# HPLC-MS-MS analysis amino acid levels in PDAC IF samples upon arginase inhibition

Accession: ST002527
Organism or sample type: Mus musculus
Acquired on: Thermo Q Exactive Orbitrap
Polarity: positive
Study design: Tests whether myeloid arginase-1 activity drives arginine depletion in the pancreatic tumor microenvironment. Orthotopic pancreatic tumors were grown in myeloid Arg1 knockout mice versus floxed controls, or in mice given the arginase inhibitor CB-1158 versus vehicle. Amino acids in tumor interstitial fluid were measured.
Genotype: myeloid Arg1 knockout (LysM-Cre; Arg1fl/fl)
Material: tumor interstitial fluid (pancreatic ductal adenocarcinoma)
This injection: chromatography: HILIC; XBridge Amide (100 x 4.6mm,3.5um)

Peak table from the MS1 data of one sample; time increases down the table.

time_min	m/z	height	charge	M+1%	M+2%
9.07	219.0667	2.6e5	-	-	-
9.07	489.1137	2.2e5	-	-	-
9.07	339.0336	1.9e5	-	-	-
9.07	187.9664	1.8e5	-	-	-
9.07	210.9703	1.8e5	-	-	-
9.07	223.9718	1.4e5	-	-	-
9.07	330.9632	1.1e5	-	-	-
9.07	356.9876	1.1e5	-	-	-
9.07	308.0636	7.3e4	-	-	-
9.07	224.9861	6.9e4	-	-	-
9.07	233.0784	5.8e4	-	-	-
9.07	120.0555	5.0e4	-	-	-
9.09	246.9167	8.5e5	-	-	-
9.09	231.9882	8.5e5	-	-	-
9.09	248.9323	8.0e5	-	-	-
9.09	381.0786	7.6e5	1	14	-
9.09	331.0442	5.5e5	1	14	-
9.09	139.0153	4.9e5	-	-	-
9.09	200.0681	4.8e5	-	-	-
9.09	306.9376	4.2e5	-	-	-
9.09	209.9562	2.7e5	-	-	-
9.09	204.0863	2.5e5	-	-	-
9.09	237.9785	2.4e5	-	-	-
9.09	183.9594	2.1e5	-	-	-
9.09	152.0219	1.9e5	-	-	-
9.09	294.9869	1.9e5	-	-	-
9.09	256.0277	1.9e5	-	-	-
9.09	306.9488	1.7e5	-	-	-
9.09	248.9149	1.4e5	-	-	-
9.09	233.9863	1.1e5	-	-	-
9.09	349.9908	1.1e5	-	-	-
9.09	156.0420	1.1e5	-	-	-
9.09	247.9123	9.6e4	-	-	-
9.09	246.0038	9.1e4	-	-	-
9.09	342.0687	8.3e4	-	-	-
9.09	219.9173	8.0e4	-	-	-
9.09	266.1515	7.6e4	-	-	-
9.09	258.0279	6.9e4	-	-	-
9.09	455.0107	6.5e4	-	-	-
9.12	394.0419	6.5e5	-	-	-
9.12	298.0634	4.5e5	-	-	-
9.12	297.0688	3.8e5	-	-	-
9.12	284.8724	3.6e5	-	-	-
9.12	286.8882	3.5e5	-	-	-
9.12	368.9999	3.4e5	-	-	-
9.12	452.9845	3.3e5	-	-	-
9.12	279.9383	3.2e5	-	-	-
9.12	283.9453	2.6e5	-	-	-
9.12	249.9987	2.5e5	-	-	-
9.12	210.9402	2.4e5	-	-	-
9.12	391.0651	2.4e5	-	-	-
9.12	357.0055	2.0e5	-	-	-
9.12	419.0344	1.9e5	-	-	-
9.12	492.0190	1.7e5	-	-	-
9.12	269.9439	1.7e5	-	-	-
9.12	196.9520	1.6e5	-	-	-
9.12	136.9204	1.6e5	-	-	-
9.12	329.9647	1.6e5	-	-	-
9.12	406.9556	1.5e5	-	-	-
9.12	377.9147	1.5e5	-	-	-
9.12	454.9830	1.4e5	-	-	-
9.12	138.9316	1.2e5	-	-	-
9.12	242.9974	1.2e5	-	-	-
9.12	362.9981	1.2e5	-	-	-
9.12	195.9769	1.1e5	-	-	-
9.12	282.0502	1.1e5	-	-	-
9.12	381.9219	1.0e5	-	-	-
9.12	349.0535	8.4e4	-	-	-
9.12	372.0704	8.3e4	-	-	-
9.12	214.9667	7.4e4	-	-	-
9.12	119.0999	7.4e4	-	-	-
9.14	136.9311	2.2e5	-	-	-
9.14	288.8864	7.4e4	-	-	-
9.14	429.0213	6.6e4	-	-	-
9.17	151.9509	5.0e5	-	-	-
9.17	136.9326	4.1e5	-	-	-
9.17	344.8932	1.7e5	-	-	-
9.17	248.8961	1.1e5	-	-	-
9.17	140.9172	1.1e5	-	-	-
9.17	139.9145	9.9e4	-	-	-
9.17	168.8620	8.8e4	-	-	-
9.17	382.8491	8.7e4	-	-	-
9.17	200.9876	6.7e4	-	-	-
9.17	281.9363	5.2e4	-	-	-
9.19	62.0602	8.2e5	-	-	-
9.19	308.8491	7.4e5	-	-	-
9.19	264.9274	7.1e5	-	-	-
9.19	334.8731	6.9e5	-	-	-
9.19	138.9192	5.9e5	-	-	-
9.19	165.9665	5.1e5	-	-	-
9.19	310.8467	4.5e5	-	-	-
9.19	434.8666	4.1e5	-	-	-
9.19	310.8187	4.0e5	-	-	-
9.19	294.9288	3.9e5	-	-	-
9.19	374.8263	3.6e5	-	-	-
9.19	362.9040	3.5e5	-	-	-
9.19	320.8760	3.4e5	-	-	-
9.19	210.8724	2.9e5	-	-	-
9.19	214.8404	2.8e5	-	-	-
9.19	392.9054	2.7e5	-	-	-
9.19	400.9539	2.7e5	-	-	-
9.19	340.0184	2.6e5	-	-	-
9.19	336.8713	2.5e5	-	-	-
9.19	432.8500	2.3e5	-	-	-
9.19	406.8258	2.2e5	-	-	-
9.19	408.7949	2.2e5	-	-	-
9.19	124.9226	2.2e5	-	-	-
9.19	416.8550	2.2e5	-	-	-
9.19	222.8993	2.2e5	-	-	-
9.19	193.9978	2.0e5	-	-	-
9.19	470.8056	1.8e5	-	-	-
9.19	377.9745	1.8e5	-	-	-
9.19	338.9758	1.8e5	-	-	-
9.19	180.8713	1.6e5	-	-	-
9.19	191.9820	1.5e5	-	-	-
9.19	245.1140	1.5e5	-	-	-
9.19	408.8229	1.5e5	-	-	-
9.19	302.0629	1.4e5	-	-	-
9.19	136.1963	1.3e5	-	-	-
9.19	137.6897	1.3e5	-	-	-
9.19	79.9919	1.2e5	-	-	-
9.19	444.9088	1.1e5	-	-	-
9.19	460.8808	1.1e5	-	-	-
9.19	312.8446	9.9e4	-	-	-
9.19	490.8826	9.9e4	-	-	-
9.19	263.9434	9.7e4	-	-	-
9.19	266.8389	9.3e4	-	-	-
9.19	384.8647	8.9e4	-	-	-
9.19	205.9614	8.3e4	-	-	-
9.19	153.9491	7.6e4	-	-	-
9.19	80.9867	6.5e4	-	-	-
9.21	196.9610	6.0e5	-	-	-
9.21	454.8314	2.7e5	-	-	-
9.21	208.0134	2.1e5	-	-	-
9.21	77.9263	2.1e5	-	-	-
9.21	390.8520	2.1e5	-	-	-
9.21	75.0570	1.9e5	-	-	-
9.21	335.0730	1.8e5	-	-	-
9.21	98.0001	1.7e5	-	-	-
9.21	315.0584	1.6e5	-	-	-
9.21	116.8907	1.3e5	-	-	-
9.21	192.9062	1.2e5	-	-	-
9.21	418.8529	9.9e4	-	-	-
9.21	266.1231	9.3e4	-	-	-
9.21	182.8880	8.6e4	-	-	-
9.21	169.9736	8.5e4	-	-	-
9.21	215.0306	7.9e4	-	-	-
9.21	402.8788	7.2e4	-	-	-
9.24	356.8546	8.2e5	-	-	-
9.24	196.8681	5.4e5	-	-	-
9.24	318.8986	4.0e5	-	-	-
9.24	276.9077	3.4e5	-	-	-
9.24	418.8924	3.1e5	-	-	-
9.24	400.8806	2.7e5	-	-	-
9.24	358.8527	2.5e5	-	-	-
9.24	277.1028	2.1e5	-	-	-
9.24	294.8450	1.9e5	-	-	-
9.24	416.8761	1.9e5	-	-	-
9.24	216.0143	1.8e5	-	-	-
9.24	158.9123	1.7e5	-	-	-
9.24	232.9584	1.5e5	-	-	-
9.24	463.0814	1.5e5	-	-	-
9.24	86.9086	1.3e5	-	-	-
9.24	270.9143	1.1e5	-	-	-
9.24	440.8561	1.0e5	-	-	-
9.24	364.9017	8.9e4	-	-	-
9.26	204.9273	7.9e5	-	-	-
9.26	292.8746	6.3e5	-	-	-
9.26	320.9154	5.5e5	-	-	-
9.26	248.9534	5.3e5	-	-	-
9.26	346.9299	4.2e5	-	-	-
9.26	384.9069	3.9e5	-	-	-
9.26	222.9392	3.8e5	-	-	-
9.26	294.8725	3.6e5	-	-	-
9.26	438.8573	3.5e5	-	-	-
9.26	342.8784	3.1e5	-	-	-
9.26	304.9018	2.7e5	-	-	-
9.26	260.9338	2.5e5	-	-	-
9.26	402.9180	2.1e5	-	-	-
9.26	472.8552	2.0e5	-	-	-
9.26	374.8780	2.0e5	-	-	-
9.26	194.8986	1.9e5	-	-	-
9.26	136.9250	1.7e5	-	-	-
9.26	376.9313	1.6e5	-	-	-
9.26	278.8710	1.5e5	-	-	-
9.26	163.9905	1.4e5	-	-	-
9.26	230.9428	1.3e5	-	-	-
9.26	428.9329	1.1e5	-	-	-
9.26	268.8986	6.8e4	-	-	-
9.29	96.9217	6.4e5	-	-	-
9.29	330.9560	5.6e5	-	-	-
9.29	422.8836	5.0e5	-	-	-
9.29	122.9453	3.4e5	-	-	-
9.29	202.9574	3.3e5	-	-	-
9.29	302.9258	3.3e5	-	-	-
9.29	278.8988	3.2e5	-	-	-
9.29	98.9186	2.3e5	-	-	-
9.29	278.9550	2.2e5	-	-	-
9.29	180.8941	2.1e5	-	-	-
9.29	136.9592	2.1e5	-	-	-
9.29	412.9593	2.0e5	-	-	-
9.29	290.9638	1.9e5	-	-	-
9.29	225.0254	1.9e5	-	-	-
9.29	360.9016	1.8e5	-	-	-
9.29	484.9223	1.7e5	-	-	-
9.29	482.9042	1.4e5	-	-	-
9.29	206.9254	1.3e5	-	-	-
9.29	376.8754	1.3e5	-	-	-
9.31	406.9095	5.9e5	-	-	-
9.31	276.9011	5.4e5	-	-	-
9.31	358.9042	3.1e5	-	-	-
9.31	149.9927	2.6e5	-	-	-
9.31	304.9417	2.4e5	-	-	-
9.31	288.9283	2.2e5	-	-	-
9.31	192.0394	1.5e5	-	-	-
9.31	360.9575	1.5e5	-	-	-
9.31	135.9770	1.3e5	-	-	-
9.31	209.0514	1.2e5	-	-	-
9.31	75.2352	1.2e5	-	-	-
9.31	178.0238	1.1e5	-	-	-
9.31	422.9399	1.1e5	-	-	-
9.31	150.0135	8.8e4	-	-	-
9.33	188.9532	6.0e5	-	-	-
9.33	232.9795	5.3e5	-	-	-
9.33	368.9330	5.1e5	-	-	-
9.33	106.9504	4.1e5	-	-	-
9.33	62.9818	3.5e5	-	-	-
9.33	450.9360	3.4e5	-	-	-
9.33	488.9129	2.6e5	-	-	-
9.33	146.9253	2.4e5	-	-	-
9.33	440.9069	2.0e5	-	-	-
9.33	178.9247	2.0e5	-	-	-
9.33	313.9983	1.1e5	-	-	-
9.33	176.0081	8.4e4	-	-	-
9.36	260.9275	8.1e5	-	-	-
9.36	84.9111	2.7e5	-	-	-
9.36	310.9308	1.7e5	-	-	-
9.36	450.9570	1.4e5	-	-	-
9.36	243.9954	1.1e5	-	-	-
9.38	314.9823	7.4e5	-	-	-
9.38	262.9249	3.5e5	-	-	-
9.38	342.9298	3.4e5	-	-	-
9.38	396.9849	3.3e5	-	-	-
9.38	472.9390	3.2e5	-	-	-
9.38	148.0843	2.7e5	-	-	-
9.38	286.9522	2.7e5	-	-	-
9.38	265.1116	2.5e5	-	-	-
9.38	187.0697	2.1e5	-	-	-
9.38	71.2418	1.9e5	-	-	-
9.38	344.9277	1.6e5	-	-	-
9.38	442.9048	1.3e5	-	-	-
9.38	91.7423	9.2e4	-	-	-
9.40	104.9869	6.5e5	-	-	-
9.40	120.9616	3.5e5	-	-	-
9.40	424.9330	3.0e5	-	-	-
9.40	105.0035	2.9e5	-	-	-
9.40	406.9667	1.3e5	-	-	-
9.40	216.9845	1.1e5	-	-	-
9.43	434.9617	5.5e5	-	-	-
9.43	148.0228	2.3e5	-	-	-
9.43	298.0242	2.2e5	-	-	-
9.43	478.9878	1.8e5	-	-	-
9.43	216.0218	1.8e5	-	-	-
9.43	202.9508	9.0e4	-	-	-
9.45	187.0089	4.3e5	-	-	-
9.45	106.0391	2.7e5	-	-	-
9.45	120.0031	2.5e5	-	-	-
9.45	419.9912	2.0e5	-	-	-
9.45	225.0343	1.8e5	-	-	-
9.47	187.0112	4.2e5	-	-	-
9.47	64.0020	6.6e4	-	-	-
9.50	269.0474	2.8e5	-	-	-
9.50	185.8085	2.3e5	-	-	-
9.50	266.9522	1.9e5	-	-	-
9.50	188.1940	1.8e5	-	-	-
9.50	105.4961	1.8e5	-	-	-
9.50	123.0027	1.7e5	-	-	-
9.50	105.0210	1.6e5	-	-	-
9.50	183.0827	1.4e5	-	-	-
9.50	104.4921	1.4e5	-	-	-
9.50	62.4858	7.2e4	-	-	-
9.52	187.0239	3.6e5	-	-	-
9.52	186.9685	2.2e5	-	-	-
9.52	186.9628	1.8e5	-	-	-
9.55	134.0186	7.2e5	-	-	-
9.55	381.0114	7.1e5	-	-	-
9.55	268.9455	3.2e5	-	-	-
9.55	105.0299	2.6e5	-	-	-
9.55	166.0167	1.8e5	-	-	-
9.55	105.4950	1.1e5	-	-	-
9.55	258.0691	9.0e4	-	-	-
9.55	149.0184	8.6e4	-	-	-
9.57	229.0249	3.1e5	-	-	-
9.57	78.0313	2.7e5	-	-	-
9.57	176.0291	2.7e5	-	-	-
9.57	144.9844	1.8e5	-	-	-
9.57	190.0022	1.4e5	-	-	-
9.57	200.0405	1.3e5	-	-	-
9.57	201.0106	1.2e5	-	-	-
9.59	269.0175	8.1e5	-	-	-
9.59	62.9819	5.8e5	-	-	-
9.59	65.0129	3.3e5	-	-	-
9.59	433.0428	2.3e5	-	-	-
9.62	350.9826	7.8e5	-	-	-
9.62	463.0141	6.2e5	-	-	-
9.62	269.0217	4.6e5	-	-	-
9.62	255.9862	4.0e5	-	-	-
9.62	187.0448	3.4e5	-	-	-
9.62	176.0657	2.9e5	-	-	-
9.62	62.4864	9.8e4	-	-	-
9.62	76.4785	7.5e4	-	-	-
9.64	138.0259	1.0e5	-	-	-
9.66	408.9591	7.5e5	1	13	-
9.66	246.9506	7.1e5	-	-	-
9.66	152.0219	8.0e4	-	-	-
9.69	67.2484	5.6e5	-	-	-
9.69	328.9530	3.0e5	-	-	-
9.69	286.9764	2.9e5	-	-	-
9.69	87.7489	2.7e5	-	-	-
9.69	206.0394	2.2e5	-	-	-
9.69	147.0157	2.1e5	-	-	-
9.69	492.9591	2.1e5	-	-	-
9.69	108.2496	1.9e5	-	-	-
9.71	105.0045	3.8e5	-	-	-
9.71	160.0342	2.4e5	-	-	-
9.71	188.1908	2.1e5	-	-	-
9.71	271.0647	1.9e5	-	-	-
9.71	185.8100	1.9e5	-	-	-
9.71	136.0480	1.8e5	-	-	-
9.71	266.9541	1.8e5	-	-	-
9.71	104.4928	1.3e5	-	-	-
9.71	64.9775	8.6e4	-	-	-
9.73	268.9785	8.7e5	-	-	-
9.73	490.9619	5.0e5	-	-	-
9.73	268.8445	2.3e5	-	-	-
9.73	146.0238	2.2e5	-	-	-
9.73	64.0220	1.6e5	-	-	-
9.76	351.0185	7.0e5	-	-	-
9.76	433.0343	5.9e5	-	-	-
9.76	104.9980	4.0e5	-	-	-
9.76	146.0247	3.3e5	-	-	-
9.76	104.9546	2.8e5	-	-	-
9.76	105.0008	2.3e5	-	-	-
9.78	62.9819	8.6e5	-	-	-
9.78	67.2484	4.8e5	-	-	-
9.78	269.0562	1.6e5	-	-	-
9.78	64.0334	1.1e5	-	-	-
9.80	146.0129	3.6e5	-	-	-
9.80	410.9558	2.7e5	-	-	-
9.80	144.9844	2.2e5	-	-	-
9.80	284.0093	1.5e5	-	-	-
9.83	162.9507	7.1e5	-	-	-
9.83	146.0138	2.8e5	-	-	-
9.83	104.9560	2.7e5	-	-	-
9.83	132.0031	2.5e5	-	-	-
9.83	105.0384	2.4e5	-	-	-
9.83	304.9999	2.1e5	-	-	-
9.83	249.0453	1.3e5	-	-	-
9.83	432.9637	1.3e5	-	-	-
9.83	293.0079	1.1e5	-	-	-
9.85	228.9829	3.0e5	-	-	-
9.85	162.0499	2.8e5	-	-	-
9.85	186.9065	2.8e5	-	-	-
9.85	105.0458	2.3e5	-	-	-
9.85	269.1497	2.0e5	-	-	-
9.85	104.9625	1.5e5	-	-	-
9.87	187.0822	2.6e5	-	-	-
9.87	306.9769	9.0e4	-	-	-
9.87	469.3273	7.4e4	-	-	-
9.92	64.0141	3.8e5	-	-	-
9.94	229.1405	2.2e5	-	-	-
9.94	376.9666	1.1e5	-	-	-
9.94	119.0577	7.0e4	-	-	-
9.94	168.0638	6.4e4	-	-	-
9.96	492.9410	2.6e5	-	-	-
9.96	326.0557	8.7e4	-	-	-
9.96	283.0184	7.7e4	-	-	-
9.96	83.0215	6.0e4	-	-	-
9.99	485.9851	3.8e5	-	-	-
9.99	241.0310	1.2e5	-	-	-
10.01	187.0099	3.4e5	-	-	-
10.01	351.0765	8.2e4	-	-	-
10.04	268.9440	2.6e5	-	-	-
10.04	63.9982	8.7e4	-	-	-
10.04	271.9727	8.2e4	-	-	-
10.04	419.3144	7.0e4	-	-	-
10.06	64.0217	1.5e5	-	-	-
10.06	146.0263	1.2e5	-	-	-
10.06	86.0599	6.0e4	-	-	-
10.08	246.9329	5.4e5	-	-	-
10.08	344.9840	4.9e5	-	-	-
10.08	453.9805	4.1e5	-	-	-
10.08	64.0137	3.2e5	-	-	-
10.08	186.9672	3.2e5	-	-	-
10.08	268.9487	2.0e5	-	-	-
10.08	472.9963	2.0e5	-	-	-
10.08	278.9438	1.5e5	-	-	-
10.08	183.0827	1.3e5	-	-	-
10.08	224.9509	1.3e5	-	-	-
10.08	115.0695	1.3e5	-	-	-
